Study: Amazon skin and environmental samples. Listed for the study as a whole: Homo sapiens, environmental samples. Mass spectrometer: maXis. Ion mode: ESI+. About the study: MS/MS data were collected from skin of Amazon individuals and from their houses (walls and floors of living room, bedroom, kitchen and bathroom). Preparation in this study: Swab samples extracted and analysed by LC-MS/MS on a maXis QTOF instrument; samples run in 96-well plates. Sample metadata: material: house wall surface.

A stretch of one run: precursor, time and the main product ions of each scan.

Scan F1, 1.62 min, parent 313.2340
87.0426	13
99.1182	16
101.0954	16
124.0401	19
125.1163	13
128.1161	13
133.1031	17
143.1081	15
144.1087	14
149.0573	20
155.1128	14
183.1031	19
192.9878	12
193.0817	17
196.0990	18
201.0802	17
202.1387	18
203.0584	15
207.1326	12
227.0131	14
227.1299	17
231.0961	14
250.1949	14
252.1326	17
253.2418	18
256.2658	12
259.1125	14
259.1637	14
277.2209	16
280.1216	16
286.1059	17
292.0379	13
293.2078	14
294.2300	13
311.2542	15
313.2364	100

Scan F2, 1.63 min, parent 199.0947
80.0569	29
95.0554	39
97.0606	24
106.0726	33
107.0538	28
109.0332	32
110.8824	28
111.0834	29
113.0618	34
116.9763	22
121.0624	29
124.0467	27
127.1078	25
130.0519	40
138.0241	27
139.0795	44
140.0471	27
140.0683	28
153.0916	28
153.9759	29
155.0675	23
155.1054	33
160.0440	24
163.0786	27
163.1094	45
165.0856	25
171.1014	23
174.9692	23
176.9629	37
180.0894	30
181.0803	23
181.1260	31
183.1346	29
183.1499	26
186.0744	30
199.0970	100

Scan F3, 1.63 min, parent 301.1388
97.0684	22
105.0737	30
135.0853	23
137.0611	24
157.0128	22
161.0876	23
163.0764	24
169.0325	24
173.1096	25
176.9867	24
178.9546	26
183.1060	23
185.0994	25
189.0941	27
190.0988	34
192.1133	22
203.0528	31
212.9701	27
216.0916	24
222.1005	40
222.1213	24
222.2309	24
226.1124	27
234.0856	24
249.1457	23
256.1258	23
257.2278	23
258.2524	27
261.0426	31
261.0876	21
268.0691	40
273.0593	21
283.1543	22
285.2859	40
299.1385	46
301.1422	100

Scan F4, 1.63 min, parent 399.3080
155.1029	24
172.0493	24
176.0543	37
183.0971	24
193.0789	26
197.1193	24
205.0720	28
213.0484	45
213.0949	27
213.1210	25
216.9839	26
217.0688	26
223.0615	28
223.0942	26
225.1095	25
226.9622	35
228.1288	24
231.1142	29
237.0301	25
239.0883	36
240.0839	28
241.1045	41
241.1400	58
241.1863	30
242.9463	33
243.0858	28
254.9721	28
259.0933	31
276.0636	30
279.0677	28
317.1214	29
343.2050	31
362.2343	30
381.1556	36
381.3187	25
399.3055	100

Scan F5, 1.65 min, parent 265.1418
85.0620	18
95.0847	20
97.1018	31
107.0885	26
125.0941	21
131.0468	23
133.0939	29
135.0853	24
144.1159	25
149.0379	20
158.9794	29
164.9988	26
180.0894	18
183.0495	29
183.0952	21
184.0758	31
187.1119	20
191.0731	19
191.1858	21
192.0885	30
192.9823	19
193.0596	36
197.0718	19
198.0275	23
198.0750	23
212.1643	18
222.1539	27
226.0406	18
231.1172	29
232.0461	21
241.9186	19
247.0570	21
248.1081	22
248.2271	20
263.2121	20
265.1407	100

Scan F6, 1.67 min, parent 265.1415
81.0670	18
87.0482	22
99.0490	17
111.1170	15
127.0047	15
129.0653	17
129.1015	14
131.0810	14
145.0171	16
146.1013	15
147.1050	15
149.1253	14
151.0959	14
159.1138	15
167.0661	25
174.9850	14
180.0921	23
181.0728	15
183.0966	14
186.0312	16
197.0273	14
206.0971	18
207.1013	20
209.1175	27
215.0351	18
223.0535	16
229.0456	15
230.0909	15
231.0509	20
234.1496	17
244.0136	15
247.1415	19
249.1210	15
249.1458	21
253.9986	19
265.1405	100

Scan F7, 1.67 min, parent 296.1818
91.0572	25
103.0740	29
123.1160	32
137.9634	29
145.1512	23
149.0549	24
157.1075	25
161.0719	25
161.1325	22
163.0307	23
165.0806	23
167.1075	24
169.1205	22
183.0985	100
186.9950	35
190.0660	25
191.0979	26
197.1836	25
199.0725	29
201.1282	29
202.0993	31
211.0625	23
227.0372	24
238.0352	22
239.0925	29
239.1192	27
241.0753	25
251.0322	23
254.0081	22
254.1064	27
256.2707	27
257.2414	53
272.0238	22
277.1880	25
278.2084	25
279.1875	22

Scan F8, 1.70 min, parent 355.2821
153.0843	17
159.0948	22
171.0989	19
176.9234	23
177.1006	24
179.0771	20
181.0860	50
183.0985	100
184.0732	18
184.1119	25
185.0374	20
193.0487	25
195.0630	28
195.0983	25
195.1176	29
197.0831	26
197.1166	19
199.8390	21
211.1117	20
211.1839	17
224.9869	20
226.1006	21
229.0186	22
234.0706	24
241.1031	19
245.1578	24
255.0327	22
291.0876	18
296.0848	18
308.1546	26
312.8542	17
313.0669	19
319.1500	25
331.2312	23
353.1880	22
355.2851	62

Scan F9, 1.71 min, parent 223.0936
91.0572	15
95.0518	16
95.0886	16
109.0665	17
113.9663	21
131.0901	22
135.0807	15
141.9522	17
147.0760	19
152.0700	15
159.9701	23
161.1425	19
163.0561	14
165.0576	21
165.0959	30
167.0365	19
167.0635	20
178.1205	16
178.1524	15
179.0664	20
181.0458	28
183.0990	30
184.0785	24
185.0941	24
187.1364	17
190.0961	18
196.1436	15
198.1254	18
201.0859	19
202.0851	14
205.1234	22
206.1325	23
207.1456	18
214.0973	19
216.8785	14
223.0920	100

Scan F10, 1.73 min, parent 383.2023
82.0292	21
137.0984	20
140.9756	28
179.0690	23
181.0702	23
181.0886	28
183.0992	55
192.0720	23
194.0886	19
195.1120	34
199.0977	35
205.0891	34
207.1785	23
223.0936	100
224.0931	26
225.1075	51
227.0880	21
233.0769	30
235.0905	20
239.0392	23
261.0716	20
268.1213	24
269.1966	23
279.1708	20
294.7281	23
305.1673	21
314.2004	19
319.0539	25
319.1640	23
322.0759	19
331.0827	24
338.0573	21
341.1788	21
346.1135	23
349.2087	23
367.0988	22

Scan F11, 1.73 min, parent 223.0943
95.0838	21
97.0292	23
99.0469	12
105.0675	17
113.9619	16
121.0667	25
123.0831	20
137.0633	10
141.9601	15
146.0602	25
147.1193	15
149.0232	19
149.0874	15
157.0176	21
159.9660	12
161.1373	11
163.0585	25
164.0806	24
165.0855	26
183.0972	20
185.0885	11
187.1171	22
188.9710	17
192.0828	20
194.1604	17
195.1451	24
198.1029	10
204.1021	20
204.9267	23
205.1259	16
207.1039	29
207.1296	19
208.8356	23
217.0716	28
223.0962	100

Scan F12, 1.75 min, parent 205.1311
82.0057	69
85.0271	66
88.0732	62
93.0657	25
101.0593	49
119.9754	67
125.1006	49
130.1017	16
142.1227	59
143.1080	55
149.0255	50
151.0395	18
151.0712	56
159.0620	58
163.0762	67
166.1037	61
169.0866	69
169.1289	84
170.0523	53
171.1091	75
174.0576	68
176.0964	77
177.0395	73
178.1151	60
179.1245	65
181.9509	41
187.0927	76
188.0784	62
189.1295	49
201.0631	91
205.1313	100

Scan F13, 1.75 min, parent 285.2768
79.0532	29
83.0804	30
89.0573	34
100.0446	33
109.1079	45
133.0938	30
158.0757	40
173.1566	26
176.0805	34
187.1443	31
197.0968	32
199.0021	25
199.0582	29
204.0226	36
207.1525	40
214.1000	36
215.0640	29
219.1092	40
224.9859	25
228.0715	27
243.0856	24
247.0755	29
248.1298	24
249.1047	34
251.1169	24
257.0938	29
261.1067	37
263.0280	30
263.0769	33
266.0676	25
266.2557	32
268.0754	30
269.2159	42
279.9849	31
283.1641	28
285.2767	100

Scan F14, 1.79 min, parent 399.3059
83.0860	32
97.0273	29
181.0618	29
181.0877	37
183.0603	25
183.0971	82
195.9960	26
199.0668	68
211.0567	24
213.0746	25
213.1471	26
216.1180	30
217.0513	41
223.1021	25
224.1020	24
228.0988	25
235.0905	31
239.0920	52
241.1380	36
248.0455	25
259.0710	24
266.1444	28
267.1553	31
279.0180	28
299.1646	25
300.1419	40
305.2159	28
307.0874	29
317.0967	27
317.1462	34
341.1110	30
357.1330	34
378.2116	24
384.2788	29
390.0879	24
399.3074	100

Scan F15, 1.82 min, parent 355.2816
107.9191	33
109.0995	23
119.0733	23
130.1288	21
133.1020	33
166.0524	28
172.1012	21
181.0509	22
183.0999	75
183.1380	25
187.1442	20
195.0950	31
195.1339	20
203.0497	21
210.0755	26
213.1207	30
216.0154	24
217.0276	22
221.0792	20
222.0854	25
224.9835	20
233.0705	26
239.0204	26
239.0511	28
245.1666	23
249.1516	21
275.1358	22
276.0864	23
279.0774	24
286.1122	29
302.8652	26
313.0655	25
320.1196	28
353.0415	23
353.1424	27
355.2780	100

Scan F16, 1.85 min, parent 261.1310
110.0674	11
123.0758	11
138.0474	10
151.0982	10
159.0270	7
162.9367	10
166.9838	14
167.0763	12
167.9769	13
171.0831	12
182.1495	10
183.1059	12
189.1351	8
191.0098	8
191.1033	8
200.0243	7
203.1179	8
203.1462	8
208.1324	8
208.8816	9
209.1461	11
211.0941	8
224.1257	12
227.0280	9
235.0690	7
237.0116	8
241.1584	10
242.1381	7
243.1105	10
244.1376	10
244.2038	8
245.1046	12
245.1264	9
249.1173	11
259.0836	9
261.1330	100

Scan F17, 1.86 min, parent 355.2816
128.9478	35
137.0937	27
145.0122	37
155.0632	31
170.0549	35
180.0733	27
181.0852	45
183.0982	76
185.0778	33
193.0430	32
193.0816	28
194.1107	29
195.0674	41
195.0954	33
197.0811	53
198.1197	41
203.0924	43
207.0439	41
209.0857	32
223.1030	27
227.1958	29
267.0674	29
267.0967	31
273.1775	33
282.1014	34
287.0919	40
291.0704	28
297.0569	29
313.0278	31
313.1299	31
321.1701	28
330.8547	35
331.0536	28
343.6729	36
353.1801	28
355.2764	100

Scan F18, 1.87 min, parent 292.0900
89.0611	21
105.0675	20
107.0782	29
116.9913	26
123.0433	54
124.0495	42
127.1144	27
128.1071	23
135.0806	23
139.0390	100
140.0444	22
147.0460	20
149.1325	22
151.0930	18
152.9882	18
153.0522	31
159.0822	23
161.0593	21
162.0649	18
163.0433	28
165.0562	68
179.0743	19
191.0978	19
193.0786	24
195.1119	30
217.1244	18
219.1387	18
223.0377	19
225.0165	25
233.1193	24
236.1004	19
251.0036	19
261.0618	25
263.0862	28
275.1666	19
292.0911	52

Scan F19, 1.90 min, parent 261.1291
100.0724	14
109.0311	12
109.0560	12
116.9612	11
125.0962	12
135.0828	22
140.0729	13
141.0510	20
151.0712	13
151.0957	13
151.1152	11
159.0069	17
161.1373	21
170.0911	15
171.0961	12
180.0705	12
180.0999	14
183.0171	14
187.0491	11
201.0603	17
201.1054	12
207.1448	16
209.1546	12
213.0454	16
214.9299	16
215.0990	16
225.0850	11
226.1511	11
235.0506	12
239.0850	20
242.1473	11
243.0856	13
244.1250	17
245.1014	12
251.0948	14
261.1292	100

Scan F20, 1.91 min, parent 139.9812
81.9445	28
95.0841	35
97.0615	31
98.9539	23
108.9750	22
111.0812	7
113.1004	29
113.9683	36
116.9649	61
118.0408	32
121.0256	29
121.9773	36
126.0363	35
139.9803	100

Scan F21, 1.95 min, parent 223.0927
87.0462	17
93.0676	18
99.0409	12
101.0812	18
107.0431	15
119.0885	17
123.0764	13
135.0065	14
139.0769	15
139.9599	14
141.9591	12
149.0207	16
159.9759	17
161.0590	18
163.1091	16
167.0376	16
167.1018	17
169.0555	14
175.0767	11
177.0208	13
182.0849	12
184.9991	16
187.1116	13
196.9767	19
199.0609	11
199.8835	8
204.9663	11
205.0802	16
205.1182	16
206.0950	11
207.0551	12
207.0951	31
207.1381	14
213.1062	16
214.1581	18
223.0938	100

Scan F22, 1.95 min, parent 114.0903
97.0688	19
114.0905	100

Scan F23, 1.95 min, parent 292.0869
85.0637	12
107.0472	14
119.0473	15
123.0433	33
135.0458	12
139.0381	100
140.0463	25
144.1061	13
145.0623	17
147.0385	14
149.1372	13
151.0485	12
151.0939	45
153.0618	14
157.0599	13
159.1121	13
161.0553	23
165.0062	14
165.0532	50
166.0575	13
168.9960	15
179.0661	23
180.0117	13
205.0005	14
207.0655	37
208.0576	13
211.1336	16
214.0882	15
222.0824	14
234.0001	12
251.0276	17
251.1073	16
252.9979	14
253.0611	14
271.7792	14
286.1021	16

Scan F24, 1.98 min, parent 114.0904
83.0332	9
86.0068	25
95.0903	17
96.0816	4
114.0916	100

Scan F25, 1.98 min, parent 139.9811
81.0685	22
83.0495	22
97.0654	52
98.9552	17
98.9834	23
108.0326	27
113.0975	21
116.9649	59
117.0384	19
117.9672	23
121.0709	20
121.9760	24
123.0852	22
125.9714	24
126.0406	45
126.9573	22
134.9948	24
139.9813	100

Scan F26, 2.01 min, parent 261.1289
95.0536	25
109.1038	25
125.0629	23
125.0918	13
126.0274	20
129.0878	21
137.0773	15
137.0936	14
139.0419	21
143.1017	18
147.8412	17
151.0957	13
153.0521	22
171.0363	22
171.0675	22
185.0993	21
188.1138	21
192.9959	14
201.0293	20
204.9324	17
206.0895	18
207.1411	17
209.1423	23
214.0244	16
214.1466	14
217.0775	24
218.1215	26
219.0415	17
227.1268	16
234.9988	24
237.0666	17
238.0779	21
243.1073	22
244.1655	24
245.1575	16
261.1291	100

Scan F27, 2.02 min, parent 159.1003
85.0253	11
93.0755	13
97.0626	15
97.9682	37
99.0817	15
113.0963	22
113.9685	14
117.0323	4
124.0845	20
131.9748	15
133.9969	28
139.0480	18
140.0801	24
140.1013	11
141.0560	12
141.0911	100
141.9594	18
141.9760	20
142.0944	15
147.0448	30

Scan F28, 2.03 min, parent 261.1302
84.0492	14
123.0458	19
123.1186	18
125.0942	11
141.0631	9
141.0938	15
143.1058	14
151.0690	14
155.1416	13
167.0379	12
168.1111	13
174.9982	11
183.0389	19
184.1406	17
191.1089	13
194.0721	14
198.1547	14
201.1055	12
207.0298	14
219.1036	11
220.9703	10
221.0679	11
221.1122	12
225.1152	10
226.1604	15
227.0552	10
233.0952	11
238.0536	13
241.1896	10
242.1755	9
243.0208	10
243.1944	13
249.0674	10
254.9819	12
259.1223	10
261.1293	100

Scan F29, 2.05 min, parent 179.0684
95.0866	24
97.9892	36
117.0687	28
117.9782	26
118.0733	29
137.0238	22
137.0820	15
139.0231	31
143.1056	24
147.0374	28
149.1810	18
158.0482	23
158.9994	23
160.1043	28
161.0238	23
161.0516	16
161.1172	17
162.1079	28
165.0217	30
165.9782	5
169.0893	29
179.0697	100

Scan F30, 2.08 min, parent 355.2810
138.0987	18
143.0034	22
150.0686	15
160.9935	20
161.1323	24
177.0845	15
181.0858	29
183.1025	23
184.1485	17
186.0744	15
189.0175	17
193.0899	15
194.0580	14
197.0382	18
199.0863	15
206.9895	22
209.0885	24
209.1172	30
211.0681	17
211.1003	21
219.1151	14
223.0927	29
247.2069	17
249.1047	21
254.1124	20
255.1053	27
257.0396	17
266.0871	25
272.0319	20
278.1385	18
291.0322	25
296.1050	17
320.1946	25
321.1487	17
329.1282	17
355.2819	100
